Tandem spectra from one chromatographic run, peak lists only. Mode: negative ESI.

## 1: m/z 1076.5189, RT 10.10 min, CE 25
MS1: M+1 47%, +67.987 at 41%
[96.0051,6]
[108.0210,6]
[112.9838,100]
[180.8967,6]
[180.9711,28]
[222.2805,7]
[248.8961,9]
[248.9583,20]
[300.7158,6]
[769.4128,7]

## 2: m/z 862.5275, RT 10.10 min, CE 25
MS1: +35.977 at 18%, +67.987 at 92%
[102.9551,100]
[128.9578,4]
[255.2317,6]
[281.2461,6]
[505.8794,4]
[551.7974,4]
[602.1007,5]
[781.6191,5]

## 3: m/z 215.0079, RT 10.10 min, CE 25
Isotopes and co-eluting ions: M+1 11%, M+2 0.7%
[215.0079,100]
[215.0572,1]
[215.1273,1]

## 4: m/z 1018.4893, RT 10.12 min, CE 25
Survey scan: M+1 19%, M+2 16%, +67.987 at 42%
[75.0513,8]
[79.9064,10]
[102.9472,43]
[146.9368,100]
[174.9540,12]
[189.1756,10]
[190.9265,87]
[231.2163,14]
[574.7755,11]

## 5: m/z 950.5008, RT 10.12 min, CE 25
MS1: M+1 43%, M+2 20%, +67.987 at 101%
[87.9240,4]
[102.9470,44]
[146.9366,100]
[190.9265,44]
[270.0958,4]
[372.7793,4]
[493.8283,5]
[702.3651,4]

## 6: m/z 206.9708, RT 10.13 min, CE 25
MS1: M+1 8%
[118.9911,14]
[162.9810,100]
[206.9708,48]

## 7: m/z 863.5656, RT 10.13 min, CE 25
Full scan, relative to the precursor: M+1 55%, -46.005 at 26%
[84.0144,10]
[102.9550,100]
[241.0105,16]
[281.2458,23]
[283.2619,22]
[419.2520,18]
[608.4319,11]
[863.5562,89]

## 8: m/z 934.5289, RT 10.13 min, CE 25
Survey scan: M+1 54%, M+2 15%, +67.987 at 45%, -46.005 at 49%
[118.9643,4]
[146.9592,34]
[174.9542,100]

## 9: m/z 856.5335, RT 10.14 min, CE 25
[96.9583,58]
[259.2417,7]
[283.2621,45]
[284.2654,32]
[303.2308,100]
[304.2344,92]
[305.2366,18]
[509.3433,9]
[795.5682,28]
[796.5730,42]

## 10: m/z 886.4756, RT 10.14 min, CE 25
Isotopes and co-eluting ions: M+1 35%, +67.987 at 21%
[112.9398,4]
[126.9033,100]
[255.2305,6]
[281.2476,16]
[744.5510,7]

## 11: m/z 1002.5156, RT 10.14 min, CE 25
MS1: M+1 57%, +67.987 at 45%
[114.0183,4]
[146.9369,4]
[146.9589,10]
[168.0419,6]
[174.9542,100]
[242.9418,10]
[257.9539,5]
[263.9392,5]
[399.2289,5]
[495.2056,5]

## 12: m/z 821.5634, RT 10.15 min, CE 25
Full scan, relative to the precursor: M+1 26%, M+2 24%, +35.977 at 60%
[78.6678,84]
[87.6520,78]
[89.9192,67]
[98.2675,95]
[113.1108,72]
[120.3441,85]
[134.2861,75]
[301.5475,100]

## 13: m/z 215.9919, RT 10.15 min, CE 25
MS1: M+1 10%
[144.0070,3]
[215.9916,100]

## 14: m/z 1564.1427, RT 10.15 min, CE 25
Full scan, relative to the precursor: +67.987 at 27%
[255.2309,37]
[281.2104,3]
[281.2467,100]
[301.5355,8]
[480.3058,6]
[744.5505,79]
[804.5754,4]

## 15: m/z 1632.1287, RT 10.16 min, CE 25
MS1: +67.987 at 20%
[110.9404,10]
[112.9838,100]
[144.8999,9]
[155.3693,9]
[230.4822,14]
[279.8314,8]
[281.2450,10]
[329.3260,9]
[744.5465,13]
[1528.5319,9]

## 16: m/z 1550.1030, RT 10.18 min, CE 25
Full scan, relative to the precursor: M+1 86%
[102.1946,21]
[227.3665,54]
[283.2657,48]
[301.5261,28]
[301.5598,25]
[327.2319,100]
[403.4367,22]
[480.3039,21]
[790.5356,82]
[1296.2123,22]

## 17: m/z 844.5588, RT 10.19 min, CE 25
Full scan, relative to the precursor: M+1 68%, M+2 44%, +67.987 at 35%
[110.9357,5]
[201.8591,4]
[259.2411,6]
[283.2620,40]
[303.2305,100]
[508.3384,12]
[650.8415,3]
[794.5658,51]

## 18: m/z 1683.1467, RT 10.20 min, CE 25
[112.9838,100]
[281.2463,7]
[283.2635,3]
[303.2313,7]
[744.5494,6]
[794.5652,6]

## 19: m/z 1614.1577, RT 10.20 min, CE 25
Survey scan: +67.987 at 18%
[255.2312,33]
[259.2406,6]
[281.2466,100]
[283.2622,37]
[303.2308,97]
[480.3082,6]
[508.3377,9]
[744.5507,81]
[794.5663,83]
[795.5695,5]

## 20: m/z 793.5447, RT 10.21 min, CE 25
[140.0093,17]
[283.2344,18]
[283.2614,52]
[284.2708,79]
[285.2737,36]
[327.2305,61]
[328.2343,100]
[329.2372,78]
[330.2389,17]
[793.5448,89]

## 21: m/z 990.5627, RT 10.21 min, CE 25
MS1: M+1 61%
[112.9838,100]
[171.9241,3]
[180.9708,10]
[229.8744,4]

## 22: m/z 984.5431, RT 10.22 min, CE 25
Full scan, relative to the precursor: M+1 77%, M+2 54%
[110.9347,4]
[118.9645,5]
[146.9593,38]
[174.9543,100]
[297.0743,4]
[377.1477,4]
[534.8456,4]
[702.6698,4]
[902.9155,4]
[941.0652,4]

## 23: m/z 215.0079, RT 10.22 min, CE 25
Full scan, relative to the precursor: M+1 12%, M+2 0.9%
[214.9594,1]
[215.0079,100]
[215.0564,1]
[215.1269,1]

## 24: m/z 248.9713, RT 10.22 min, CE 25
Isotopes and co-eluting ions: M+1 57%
[112.9839,2]
[216.0382,1]
[248.9713,100]

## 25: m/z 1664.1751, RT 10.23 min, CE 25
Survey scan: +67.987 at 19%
[259.2410,6]
[283.2622,38]
[303.2307,100]
[304.2348,3]
[508.3370,10]
[794.5660,74]
[795.5713,4]
[854.5888,3]

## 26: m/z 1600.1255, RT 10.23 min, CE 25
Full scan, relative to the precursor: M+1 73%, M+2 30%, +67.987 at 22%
[96.2434,10]
[116.5086,9]
[139.7862,9]
[283.2664,60]
[301.5190,17]
[301.5566,24]
[327.2307,97]
[480.3076,15]
[790.5350,100]
[950.7700,9]

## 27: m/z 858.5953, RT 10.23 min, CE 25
[283.2362,16]
[283.2683,56]
[284.2659,8]
[303.2303,12]
[304.2338,21]
[305.2369,16]
[327.2308,100]
[480.3036,15]
[790.5353,78]
[798.5783,13]

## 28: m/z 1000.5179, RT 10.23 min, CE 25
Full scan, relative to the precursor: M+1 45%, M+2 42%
[75.8881,6]
[102.9470,46]
[109.9556,7]
[146.9368,100]
[163.2076,8]
[190.9264,51]
[208.0543,7]
[248.9670,7]
[449.7368,7]
[965.9391,7]

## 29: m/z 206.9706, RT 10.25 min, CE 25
[118.9912,16]
[121.0276,3]
[162.9809,100]
[206.9707,42]

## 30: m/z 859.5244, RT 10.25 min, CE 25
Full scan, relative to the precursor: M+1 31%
[283.2678,62]
[284.2708,39]
[304.2356,12]
[305.2383,17]
[327.2314,100]
[328.2343,68]
[480.3076,15]
[481.3120,13]
[790.5385,9]
[791.5390,90]

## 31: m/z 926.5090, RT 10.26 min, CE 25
[95.1303,15]
[112.9839,96]
[114.9877,16]
[283.2626,41]
[299.8891,16]
[301.3429,14]
[327.2310,100]
[790.5344,88]
[858.5213,18]
[883.2424,16]

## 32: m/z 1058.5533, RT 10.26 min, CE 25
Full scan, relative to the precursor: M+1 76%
[112.9839,100]
[171.0939,3]
[180.9708,10]
[194.9395,3]
[197.2127,3]
[231.9857,3]
[248.9579,6]
[1027.3983,4]

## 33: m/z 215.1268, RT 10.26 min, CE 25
[214.9581,1]
[215.0079,100]
[215.0557,1]
[215.1271,1]

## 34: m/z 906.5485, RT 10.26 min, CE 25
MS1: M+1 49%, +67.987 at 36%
[96.9584,100]
[168.0411,5]
[288.2743,5]
[383.9273,5]
[425.6566,4]

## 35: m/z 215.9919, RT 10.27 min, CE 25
[144.0069,2]
[215.9917,100]

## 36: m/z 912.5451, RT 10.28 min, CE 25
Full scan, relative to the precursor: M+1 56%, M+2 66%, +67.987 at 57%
[102.9550,100]
[121.0447,6]
[126.9032,36]
[129.0331,6]
[130.8800,6]
[143.0288,7]
[161.9135,6]
[185.1810,7]
[303.2331,7]
[794.5643,10]

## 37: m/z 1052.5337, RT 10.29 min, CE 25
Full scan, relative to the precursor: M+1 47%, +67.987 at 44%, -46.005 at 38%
[93.9712,4]
[112.9843,7]
[146.9597,18]
[174.9544,100]
[242.9421,14]
[675.1749,6]
[679.0321,6]

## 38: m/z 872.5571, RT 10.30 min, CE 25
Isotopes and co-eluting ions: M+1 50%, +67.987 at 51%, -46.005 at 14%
[112.9838,100]
[144.8968,3]
[168.0447,3]
[563.0054,4]

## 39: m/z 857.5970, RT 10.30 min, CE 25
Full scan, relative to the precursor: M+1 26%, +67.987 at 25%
[283.2613,35]
[284.2671,39]
[285.2688,23]
[303.2308,77]
[304.2346,100]
[305.2376,48]
[307.2631,18]
[509.3408,13]
[796.5674,36]
[797.5781,66]

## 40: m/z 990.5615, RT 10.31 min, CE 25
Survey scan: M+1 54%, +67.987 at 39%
[112.9839,100]
[180.9710,5]
[228.9530,4]

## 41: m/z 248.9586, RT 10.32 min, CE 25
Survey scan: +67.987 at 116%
[112.9838,100]
[180.9101,16]

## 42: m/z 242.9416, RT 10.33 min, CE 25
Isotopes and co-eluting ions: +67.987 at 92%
[146.9592,26]
[174.9542,100]

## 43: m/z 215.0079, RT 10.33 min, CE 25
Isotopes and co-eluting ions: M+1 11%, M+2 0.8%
[214.9582,1]
[215.0079,100]
[215.1265,1]

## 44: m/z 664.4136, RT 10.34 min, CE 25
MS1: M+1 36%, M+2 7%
[126.9031,100]

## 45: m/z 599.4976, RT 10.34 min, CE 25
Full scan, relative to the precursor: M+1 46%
[90.0126,60]
[110.9420,73]
[190.9276,83]
[212.8549,87]
[239.2541,92]
[242.9407,100]
[451.0555,70]

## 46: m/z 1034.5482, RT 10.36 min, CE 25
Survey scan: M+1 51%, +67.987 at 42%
[112.9838,100]
[136.9084,3]
[180.9708,9]
[248.9596,6]

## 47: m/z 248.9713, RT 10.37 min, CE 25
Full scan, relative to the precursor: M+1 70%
[112.9839,28]
[145.8094,1]
[180.9101,4]
[248.9713,100]

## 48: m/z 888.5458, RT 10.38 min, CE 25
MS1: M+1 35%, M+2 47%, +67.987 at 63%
[102.9550,100]
[164.0282,5]
[308.8622,4]
[397.8979,5]
[462.9568,5]
[786.4838,4]

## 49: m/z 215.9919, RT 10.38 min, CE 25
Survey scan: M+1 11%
[144.0070,2]
[215.9915,100]

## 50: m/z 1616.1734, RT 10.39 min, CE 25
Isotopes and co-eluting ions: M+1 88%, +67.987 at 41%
[279.2311,100]
[283.2628,27]
[301.5429,12]
[508.3392,6]
[770.5659,75]
[1609.2244,4]

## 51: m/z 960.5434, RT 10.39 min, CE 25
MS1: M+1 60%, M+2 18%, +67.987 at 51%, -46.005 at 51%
[146.9592,32]
[174.9542,100]

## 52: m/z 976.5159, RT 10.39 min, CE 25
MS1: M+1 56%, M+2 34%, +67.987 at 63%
[92.9028,5]
[102.9472,35]
[103.9190,5]
[146.9368,100]
[180.2249,6]
[190.9261,46]
[594.7929,6]
[877.1395,6]
[890.6662,6]

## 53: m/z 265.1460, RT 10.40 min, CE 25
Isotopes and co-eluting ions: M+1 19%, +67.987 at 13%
[96.9584,5]
[265.1461,100]

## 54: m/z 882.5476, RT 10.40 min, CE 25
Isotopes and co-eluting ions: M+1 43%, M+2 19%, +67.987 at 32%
[79.9557,5]
[96.9584,100]

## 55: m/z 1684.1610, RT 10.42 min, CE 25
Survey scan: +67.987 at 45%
[110.9341,14]
[112.9838,100]
[115.8328,12]
[121.1048,12]
[229.4854,18]
[279.2320,20]
[403.3140,11]
[735.2483,13]
[770.5581,14]
[1234.3701,12]

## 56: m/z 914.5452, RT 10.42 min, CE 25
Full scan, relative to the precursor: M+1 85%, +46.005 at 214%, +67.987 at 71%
[126.9035,50]
[128.9572,100]
[257.2377,12]
[279.2292,53]
[283.2634,25]
[314.1558,12]
[770.5646,48]

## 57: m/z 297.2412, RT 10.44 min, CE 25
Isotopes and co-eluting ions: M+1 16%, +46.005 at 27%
[140.0912,2]
[297.2405,100]

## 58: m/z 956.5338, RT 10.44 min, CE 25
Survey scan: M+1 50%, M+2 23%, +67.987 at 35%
[87.6485,8]
[90.9647,8]
[102.9550,100]
[109.2309,9]
[112.9838,13]
[128.5428,8]
[171.6098,7]
[189.4251,8]
[230.5644,11]
[301.5360,9]

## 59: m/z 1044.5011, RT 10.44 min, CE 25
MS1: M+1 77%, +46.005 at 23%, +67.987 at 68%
[102.9472,28]
[146.9367,86]
[174.9529,8]
[190.9266,100]
[225.0961,6]
[246.9126,7]
[258.9140,12]
[567.5707,7]
[764.3060,6]
[807.7375,7]

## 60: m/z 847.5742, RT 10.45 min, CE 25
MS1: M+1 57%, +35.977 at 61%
[77.3699,72]
[78.6666,79]
[78.7210,78]
[87.6493,99]
[132.8676,78]
[139.4323,87]
[224.0419,79]
[232.3866,100]
[241.3353,76]
[622.4475,90]

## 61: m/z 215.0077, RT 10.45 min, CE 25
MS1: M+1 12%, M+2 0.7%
[214.9581,1]
[215.0079,100]
[215.0561,1]
[215.1271,1]

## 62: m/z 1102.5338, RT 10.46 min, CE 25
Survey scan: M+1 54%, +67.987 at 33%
[112.9838,100]
[180.8974,9]
[180.9713,19]
[181.0421,4]
[248.9566,22]
[390.8326,5]

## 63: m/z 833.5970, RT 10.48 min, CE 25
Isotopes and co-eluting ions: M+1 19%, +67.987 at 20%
[279.2313,76]
[280.2339,100]
[281.2379,52]
[282.2415,10]
[283.2630,18]
[284.2639,30]
[285.2688,14]
[510.3442,7]
[772.5740,18]
[773.5754,77]

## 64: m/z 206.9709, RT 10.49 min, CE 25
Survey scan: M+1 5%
[118.9913,14]
[161.0437,4]
[162.9810,100]
[164.8940,4]
[206.9709,47]

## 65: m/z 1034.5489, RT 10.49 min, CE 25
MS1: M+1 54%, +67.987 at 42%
[112.9840,100]
[180.9712,12]
[248.9585,8]
[700.1000,6]

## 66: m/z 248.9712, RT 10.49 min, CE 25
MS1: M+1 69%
[112.9838,27]
[180.9108,3]
[214.0042,1]
[248.9713,100]

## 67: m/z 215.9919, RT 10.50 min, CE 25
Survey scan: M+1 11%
[144.0071,2]
[215.9914,100]

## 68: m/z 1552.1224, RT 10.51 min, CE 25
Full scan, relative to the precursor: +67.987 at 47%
[168.0472,3]
[259.2400,7]
[283.2621,41]
[301.5298,8]
[303.2304,100]
[304.2336,5]
[480.3058,9]
[766.5342,54]
[767.5402,7]

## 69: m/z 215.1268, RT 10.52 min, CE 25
[214.9591,1]
[215.0079,100]
[215.0469,1]
[215.0568,1]

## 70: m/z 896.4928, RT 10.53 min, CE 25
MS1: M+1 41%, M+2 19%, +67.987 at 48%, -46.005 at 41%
[126.9032,13]
[196.0373,5]
[283.2629,12]
[297.9986,19]
[303.2307,23]
[413.2211,5]
[433.1883,25]
[564.2589,36]
[584.2239,19]
[896.4942,100]

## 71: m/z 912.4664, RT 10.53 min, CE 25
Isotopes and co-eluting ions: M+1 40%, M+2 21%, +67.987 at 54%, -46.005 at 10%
[285.9767,43]
[286.0097,9]
[303.2306,13]
[534.2286,13]
[536.2435,48]
[552.2355,15]
[556.2126,11]
[580.2321,100]
[600.1996,35]
[820.4532,86]

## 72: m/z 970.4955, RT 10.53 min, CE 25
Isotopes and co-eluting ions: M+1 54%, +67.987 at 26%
[110.9280,6]
[112.9838,28]
[203.7707,6]
[283.2625,32]
[303.2305,100]
[480.3073,12]
[706.7714,6]
[720.5989,5]
[766.5329,79]
[834.5217,9]

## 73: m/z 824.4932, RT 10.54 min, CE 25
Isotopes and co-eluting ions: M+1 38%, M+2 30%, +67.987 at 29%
[168.0400,4]
[259.2417,5]
[283.2302,5]
[283.2628,42]
[303.2306,100]
[346.8664,3]
[361.1868,4]
[480.3062,11]
[766.5331,38]
[824.4935,42]

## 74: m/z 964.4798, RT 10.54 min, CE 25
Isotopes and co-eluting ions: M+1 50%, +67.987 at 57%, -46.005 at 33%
[78.8840,6]
[146.9592,8]
[174.9542,36]
[267.7527,6]
[297.9981,12]
[303.2304,16]
[433.1823,6]
[564.2591,16]
[584.2299,11]
[896.4931,100]

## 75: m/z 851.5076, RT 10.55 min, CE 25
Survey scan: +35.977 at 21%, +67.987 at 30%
[120.1407,6]
[283.2624,42]
[284.2658,7]
[303.2302,100]
[304.2348,24]
[480.3052,8]
[717.0332,8]
[766.5342,25]
[767.5366,22]
[851.5109,36]

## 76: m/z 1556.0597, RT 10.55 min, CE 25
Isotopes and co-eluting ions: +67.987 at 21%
[259.2411,8]
[283.2621,45]
[303.2308,100]
[304.2337,5]
[480.3065,9]
[766.5350,44]
[767.5377,6]

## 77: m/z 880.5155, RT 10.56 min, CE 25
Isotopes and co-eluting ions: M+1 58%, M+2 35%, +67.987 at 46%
[217.1366,9]
[229.8060,11]
[264.0096,8]
[283.2605,12]
[303.2324,36]
[351.6949,8]
[385.8310,10]
[548.2781,30]
[568.2486,13]
[880.5180,100]

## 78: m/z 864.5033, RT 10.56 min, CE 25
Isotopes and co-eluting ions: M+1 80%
[79.9555,5]
[96.9584,100]
[303.2308,5]
[307.7951,3]
[327.2317,5]
[440.6906,4]
[516.5928,3]

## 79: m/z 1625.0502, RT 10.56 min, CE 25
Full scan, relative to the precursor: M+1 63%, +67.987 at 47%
[259.2415,5]
[283.2623,42]
[301.5598,4]
[303.2306,100]
[303.2701,4]
[304.2357,4]
[480.3080,10]
[766.5350,54]
[767.5378,5]
[834.5254,3]

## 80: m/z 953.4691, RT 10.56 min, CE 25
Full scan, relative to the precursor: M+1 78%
[110.9375,18]
[298.0815,18]
[308.9694,33]
[370.2096,18]
[519.1763,20]
[529.2228,100]
[549.1918,44]
[575.2228,19]
[621.2387,26]
[663.8834,17]

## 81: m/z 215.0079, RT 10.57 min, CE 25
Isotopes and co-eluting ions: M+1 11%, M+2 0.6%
[215.0079,100]
[215.0560,1]
[215.1275,1]

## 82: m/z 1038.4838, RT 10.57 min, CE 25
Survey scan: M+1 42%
[110.9434,16]
[112.9840,74]
[220.2173,19]
[244.2452,17]
[283.2614,35]
[303.2308,100]
[348.1430,20]
[766.5333,94]
[834.5092,39]
[918.6091,18]

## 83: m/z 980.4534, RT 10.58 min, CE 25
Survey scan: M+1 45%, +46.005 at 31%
[102.9470,19]
[146.9371,30]
[190.9265,24]
[285.9778,16]
[536.2466,20]
[580.2299,100]
[600.2012,20]
[820.4520,65]
[876.9127,16]
[912.2804,16]

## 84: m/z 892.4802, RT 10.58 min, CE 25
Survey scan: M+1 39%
[102.9552,17]
[110.9401,13]
[259.8266,13]
[283.2617,30]
[294.3518,11]
[303.2307,100]
[333.2350,11]
[585.3912,13]
[766.5323,41]
[824.4966,73]

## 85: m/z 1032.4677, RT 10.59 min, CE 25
[174.9547,44]
[224.0210,9]
[564.2561,15]
[896.4943,100]

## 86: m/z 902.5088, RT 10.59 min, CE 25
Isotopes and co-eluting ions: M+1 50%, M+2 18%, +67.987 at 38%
[112.9840,8]
[259.2407,5]
[283.2622,33]
[303.2308,100]
[480.3059,9]
[570.2023,3]
[766.5350,80]
[834.5200,9]

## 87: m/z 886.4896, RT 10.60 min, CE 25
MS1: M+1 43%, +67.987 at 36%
[96.9583,100]
[303.2312,17]
[682.6594,6]
[766.5409,6]
[878.5045,6]

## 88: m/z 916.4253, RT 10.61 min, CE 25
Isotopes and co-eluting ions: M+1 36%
[86.0382,5]
[126.9032,100]
[144.8867,9]
[241.0099,9]
[283.2614,17]
[311.2915,6]
[333.2774,9]
[475.3271,6]
[483.6984,7]
[651.0447,6]

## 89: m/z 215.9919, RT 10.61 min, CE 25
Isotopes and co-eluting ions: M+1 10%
[144.0072,2]
[215.9920,100]

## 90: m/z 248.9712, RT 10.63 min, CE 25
[112.9838,63]
[180.9103,8]
[248.9712,100]

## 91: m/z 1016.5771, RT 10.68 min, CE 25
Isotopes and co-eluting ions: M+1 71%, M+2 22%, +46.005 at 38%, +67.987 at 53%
[108.0711,10]
[110.9411,15]
[112.9838,100]
[144.1571,9]
[168.0576,11]
[180.9716,14]
[271.1983,10]
[548.6545,11]
[577.0149,10]

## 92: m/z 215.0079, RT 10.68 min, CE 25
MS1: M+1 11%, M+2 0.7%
[214.9580,1]
[215.0078,100]
[215.1271,1]

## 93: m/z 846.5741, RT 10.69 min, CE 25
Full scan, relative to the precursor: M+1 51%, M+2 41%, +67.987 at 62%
[283.2621,29]
[305.2465,100]
[305.2865,4]
[508.3373,4]
[796.5826,36]

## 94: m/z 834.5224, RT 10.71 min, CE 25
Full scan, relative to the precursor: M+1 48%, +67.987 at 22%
[197.2074,3]
[259.2408,6]
[283.2624,36]
[303.2307,100]
[480.3078,7]
[766.5347,45]

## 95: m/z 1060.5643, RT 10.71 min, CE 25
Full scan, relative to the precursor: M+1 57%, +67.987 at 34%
[112.9838,100]
[128.1654,3]
[136.9083,4]
[180.9716,12]
[248.9590,5]
[547.5032,4]
[806.5987,4]

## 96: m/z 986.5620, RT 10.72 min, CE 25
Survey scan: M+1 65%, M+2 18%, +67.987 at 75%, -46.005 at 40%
[118.9647,8]
[146.9594,33]
[174.9543,100]
[267.0287,4]
[292.8990,5]
[401.4816,6]
[643.2133,4]

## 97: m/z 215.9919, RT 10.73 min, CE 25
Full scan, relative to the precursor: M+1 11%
[144.0072,2]
[215.9916,100]

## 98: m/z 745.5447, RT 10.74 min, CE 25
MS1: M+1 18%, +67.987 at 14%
[279.2309,66]
[280.2336,100]
[281.2373,61]
[282.2402,22]
[283.2611,24]
[284.2645,27]
[285.2688,16]
[482.3104,5]
[699.4752,23]
[745.5461,53]

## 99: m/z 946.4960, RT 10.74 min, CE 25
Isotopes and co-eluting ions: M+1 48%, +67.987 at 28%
[112.9839,41]
[279.2303,100]
[283.2621,27]
[480.3072,7]
[592.2300,6]
[742.5356,92]
[810.5193,15]

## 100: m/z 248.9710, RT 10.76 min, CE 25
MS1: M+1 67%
[112.9837,47]
[180.9104,6]
[248.9711,100]

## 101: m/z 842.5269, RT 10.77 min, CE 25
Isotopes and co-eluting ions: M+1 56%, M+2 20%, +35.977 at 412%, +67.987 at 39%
[96.9585,10]
[98.9538,9]
[283.2401,48]
[321.3883,9]
[327.2307,100]
[464.3099,24]
[585.5008,8]
[631.0956,9]
[774.5371,58]
[822.7280,9]

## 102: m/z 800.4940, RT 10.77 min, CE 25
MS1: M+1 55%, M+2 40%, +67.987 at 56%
[92.9988,5]
[181.9529,5]
[279.2310,100]
[283.2625,31]
[641.8895,6]
[742.5303,30]
[800.4874,49]

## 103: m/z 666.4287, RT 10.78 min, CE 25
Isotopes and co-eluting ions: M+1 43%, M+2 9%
[126.9031,100]

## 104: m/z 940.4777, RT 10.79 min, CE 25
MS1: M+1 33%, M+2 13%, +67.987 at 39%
[110.8789,10]
[112.9836,24]
[129.9851,11]
[174.9541,33]
[271.6983,13]
[318.1185,12]
[560.2217,12]
[564.2626,14]
[759.4419,13]
[872.4889,100]

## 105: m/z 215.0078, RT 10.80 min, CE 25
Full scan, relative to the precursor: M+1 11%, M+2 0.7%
[215.0077,100]
[215.0562,1]
[215.1272,1]

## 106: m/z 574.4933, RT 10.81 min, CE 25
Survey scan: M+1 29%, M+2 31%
[143.9099,60]
[180.2316,62]
[206.1810,60]
[231.2230,100]
[515.0701,70]

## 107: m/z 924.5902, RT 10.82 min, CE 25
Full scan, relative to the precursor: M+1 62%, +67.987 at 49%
[110.9404,5]
[112.9838,100]
[228.9461,6]
[259.1527,4]
[404.0987,5]
[419.9820,4]
[856.5095,11]

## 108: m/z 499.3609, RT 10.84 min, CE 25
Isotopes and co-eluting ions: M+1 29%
[125.0951,85]
[158.9757,18]
[174.9540,12]
[187.0952,47]
[226.9630,19]
[243.1223,53]
[255.2307,100]
[261.1317,37]
[294.8858,21]
[499.3604,41]

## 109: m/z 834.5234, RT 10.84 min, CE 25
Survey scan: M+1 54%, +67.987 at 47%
[147.8683,7]
[283.2621,46]
[303.2307,100]
[331.2639,8]
[419.2545,8]
[480.3050,11]
[766.5298,38]

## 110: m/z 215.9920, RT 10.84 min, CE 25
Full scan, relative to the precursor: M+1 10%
[144.0071,2]
[215.9915,100]

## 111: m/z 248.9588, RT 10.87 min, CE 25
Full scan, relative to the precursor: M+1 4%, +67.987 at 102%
[112.9838,100]
[180.9105,13]

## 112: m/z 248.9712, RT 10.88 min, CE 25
[112.9838,92]
[180.9108,11]
[248.9713,100]

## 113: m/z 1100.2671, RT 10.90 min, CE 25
[91.0204,44]
[112.9840,10]
[149.0074,35]
[165.0391,100]
[168.0463,11]
[223.0267,100]
[224.0293,10]
[239.0580,27]
[386.1611,9]
[544.7915,9]

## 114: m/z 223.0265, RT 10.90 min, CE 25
[118.1290,3]
[136.9833,3]
[154.9944,20]
[161.0194,2]
[180.9708,4]
[223.0264,100]

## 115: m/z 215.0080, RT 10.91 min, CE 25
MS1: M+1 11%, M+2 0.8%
[214.9584,1]
[215.0078,100]
[215.0469,1]
[215.0565,1]

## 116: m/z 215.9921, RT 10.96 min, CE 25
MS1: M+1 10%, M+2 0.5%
[144.0074,3]
[215.9919,100]

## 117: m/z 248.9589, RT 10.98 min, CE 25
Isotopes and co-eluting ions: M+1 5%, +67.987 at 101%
[112.9838,100]
[180.9108,12]

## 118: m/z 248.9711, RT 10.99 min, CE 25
[112.9839,97]
[180.9104,12]
[248.9714,100]

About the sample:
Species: Mus musculus
Acquired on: Thermo Q Exactive Plus Orbitrap
This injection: method: negative mode, reversed phase C18; genotype: LBP overexpression knock-in (LBP KI/KI); time: 16 weeks; material: liver; treatment: high-fat diet; chromatography: Reversed phase; ACQUITY UPLC CSH C18 (100 x 2.1mm,1.7um)
Study: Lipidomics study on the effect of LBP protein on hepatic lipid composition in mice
